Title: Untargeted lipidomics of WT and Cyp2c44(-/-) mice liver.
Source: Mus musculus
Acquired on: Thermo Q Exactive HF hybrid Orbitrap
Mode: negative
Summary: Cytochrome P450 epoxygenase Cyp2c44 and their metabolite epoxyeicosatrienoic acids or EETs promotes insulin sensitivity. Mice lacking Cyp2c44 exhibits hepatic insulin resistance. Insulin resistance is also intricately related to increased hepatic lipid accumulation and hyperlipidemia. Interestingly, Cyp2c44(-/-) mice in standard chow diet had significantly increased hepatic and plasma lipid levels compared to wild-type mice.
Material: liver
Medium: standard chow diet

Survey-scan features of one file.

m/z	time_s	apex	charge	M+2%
582.3405	316	1.5e5	-	-
535.4019	316	1.2e5	-	-
653.4274	316	1.1e5	-	-
513.3811	316	1.1e5	-	-
432.3334	317	8.4e5	1	-
395.3168	318	8.1e5	1	-
552.2929	318	2.7e5	-	-
1119.6847	318	2.2e5	1	-
423.3117	318	1.8e5	-	-
624.2912	318	1.4e5	-	-
543.3912	318	1.3e5	-	-
711.4682	318	1.1e5	-	-
275.2019	319	8.1e5	-	-
656.3787	319	5.5e5	1	-
485.3369	319	5.4e5	-	-
413.3280	319	5.1e5	1	-
399.3493	319	1.2e5	-	-
642.3610	320	7.7e5	1	-
439.3429	320	6.8e5	1	-
922.4579	320	4.2e5	-	-
341.3067	320	3.5e5	-	-
616.3612	320	3.2e5	-	-
375.1277	320	2.2e5	-	-
285.2437	320	1.6e5	-	-
1010.5111	320	1.6e5	1	-
947.6113	321	1.3e6	1	16
712.4049	321	1.2e6	1	-
407.3170	321	8.2e5	1	-
726.4197	321	5.5e5	1	-
449.8993	323	8.5e5	-	-
931.5804	323	6.3e5	1	-
255.2327	323	5.1e5	-	-
300.9616	323	2.2e5	-	-
684.4093	323	2.0e5	-	-
1358.8491	324	1.3e6	1	-
520.2655	324	8.8e5	1	-
454.6771	324	8.2e5	-	-
552.2053	324	2.4e5	-	-
927.5464	324	1.8e5	-	-
572.3834	325	9.1e5	-	-
1426.9143	325	4.9e5	1	-
865.6292	325	4.2e5	-	-
634.3724	325	3.7e5	-	-
466.2933	325	3.5e5	1	-
999.6427	325	2.7e5	-	-
1087.6952	326	1.1e6	1	-
319.2284	326	8.1e5	1	-
506.3255	326	4.4e5	-	-
409.3088	326	3.8e5	-	-
556.3176	326	3.5e5	-	-
568.3260	326	2.2e5	-	-
427.3064	326	2.0e5	-	-
554.3455	326	1.9e5	-	-
989.5856	326	1.5e5	-	-
528.3097	327	6.9e5	-	-
554.3095	327	6.9e5	1	-
634.3340	327	5.7e5	1	-
283.2283	327	2.6e5	-	-
269.2123	327	2.6e5	-	-
540.2938	327	1.9e5	-	-
682.3934	327	1.4e5	-	-
555.3521	327	1.1e5	-	-
650.3679	329	5.6e5	-	-
447.2764	329	1.9e5	-	-
923.4603	329	1.8e5	-	-
632.3578	329	1.1e5	-	-
368.2809	330	4.4e5	-	-
437.2683	330	2.7e5	-	-
668.3783	330	2.4e5	-	-
698.4251	330	1.3e5	1	-
948.4736	330	1.2e5	-	-
448.2871	331	4.2e5	-	-
564.3308	331	2.5e5	-	-
738.4209	331	2.0e5	-	-
676.3840	331	1.4e5	-	-
458.2743	332	1.2e6	-	-
752.4361	332	7.6e5	1	17
350.2707	332	6.2e5	-	-
423.3487	332	5.5e5	1	-
484.3307	332	3.1e5	-	-
546.3189	332	2.8e5	-	-
857.4306	332	1.7e5	-	-
620.3579	332	1.2e5	-	-
931.5811	333	6.1e5	1	-
550.3161	333	5.1e5	1	-
478.0928	333	3.5e5	-	-
964.6404	333	3.4e5	-	-
384.2586	333	2.1e5	-	-
504.3100	334	1.4e6	1	-
546.2818	334	8.7e5	1	-
321.2442	334	5.1e5	-	-
1436.8969	334	5.0e5	-	-
421.3333	334	4.3e5	1	-
979.5772	334	2.3e5	1	-
417.2867	334	2.2e5	-	-
578.2182	334	1.7e5	-	-
562.2549	334	1.2e5	-	-
584.3570	335	1.0e6	1	-
599.3207	335	5.6e5	-	-
353.3069	337	8.7e5	1	-
524.3365	337	7.7e5	1	-
580.3262	337	4.5e5	1	-
666.3624	337	4.0e5	1	-
634.3731	337	1.5e5	-	-
650.3680	338	8.0e5	1	-
652.3833	338	4.9e5	1	-
680.4143	338	2.3e5	1	-
492.3102	338	2.1e5	-	-
339.2338	339	1.0e6	-	-
251.2020	339	3.2e5	-	-
351.1282	339	2.9e5	-	-
557.3631	339	2.7e5	-	-
668.3791	339	2.7e5	-	-
678.4347	339	2.6e5	1	-
631.3424	339	1.3e5	-	-
676.4198	340	5.9e5	1	-
666.3981	341	5.6e5	1	-
680.3786	341	1.9e5	-	-
496.3049	343	4.8e5	-	-
509.3853	344	1.1e6	1	-
411.3490	344	9.5e5	1	-
423.3490	344	7.9e5	-	-
576.3308	344	7.7e5	-	-
690.3992	344	7.4e5	1	-
355.3225	344	7.3e5	-	-
439.3436	344	7.1e5	-	-
385.2606	344	5.5e5	-	-
451.3436	344	5.4e5	-	-
395.3173	344	5.1e5	-	-
311.2236	344	4.5e5	-	-
602.3464	344	4.4e5	-	-
507.4057	344	3.9e5	-	-
609.4373	344	3.5e5	-	-
389.2833	344	3.4e5	-	-
441.3227	344	3.3e5	-	-
333.1562	344	3.2e5	-	-
375.2032	344	3.1e5	-	-
503.3158	344	3.0e5	-	-
497.3497	344	2.5e5	-	-
489.2709	344	2.3e5	-	-
297.0994	344	2.3e5	-	-
655.4425	344	1.8e5	-	-
564.3308	345	1.4e6	-	-
481.3903	345	1.3e6	1	-
418.2973	345	1.2e6	-	-
265.1483	345	1.2e6	-	-
369.2053	345	1.0e6	-	-
493.3907	345	1.0e6	1	-
397.2602	345	1.0e6	-	-
473.2837	345	9.9e5	1	-
257.2277	345	9.4e5	-	-
539.3961	345	8.9e5	1	-
483.3696	345	8.5e5	1	-
497.3855	345	8.3e5	1	-
553.4120	345	8.0e5	1	-
551.4324	345	7.4e5	1	-
541.4121	345	7.3e5	1	-
413.3281	345	7.1e5	-	-
455.3755	345	7.0e5	-	-
525.3815	345	6.9e5	-	-
425.3283	345	6.9e5	1	-
469.3542	345	6.3e5	1	-
329.1615	345	6.2e5	-	-
375.1670	345	6.2e5	-	-
890.4682	345	6.1e5	-	-
413.3645	345	6.0e5	-	-
495.3702	345	6.0e5	1	-
488.1513	345	5.9e5	-	-
580.3267	345	5.9e5	-	-
537.4170	345	5.9e5	-	-
403.1981	345	5.9e5	-	-
441.3593	345	5.8e5	1	-
437.3640	345	5.7e5	-	-
419.1932	345	5.6e5	-	-
389.1826	345	5.6e5	-	-
583.4217	345	5.5e5	-	-
569.4066	345	5.3e5	-	-
446.1407	345	5.2e5	1	-
479.3746	345	5.1e5	-	-
387.2032	345	5.1e5	-	-
415.1984	345	5.1e5	-	-
357.1562	345	4.9e5	-	-
293.1801	345	4.9e5	-	-
485.3855	345	4.7e5	-	-
565.4112	345	4.6e5	-	-
623.4529	345	4.6e5	-	-
625.4302	345	4.5e5	-	-
471.3700	345	4.4e5	-	-
595.4219	345	4.4e5	1	-
309.1748	345	4.4e5	-	-
509.4205	345	4.4e5	-	-
579.4270	345	4.3e5	1	-
467.3379	345	4.3e5	-	-
431.2295	345	4.3e5	-	-
596.3572	345	4.2e5	-	-
431.1928	345	4.2e5	-	-
639.4494	345	4.1e5	1	-
433.2087	345	4.1e5	-	-
387.1672	345	4.1e5	-	-
461.2404	345	4.1e5	-	-
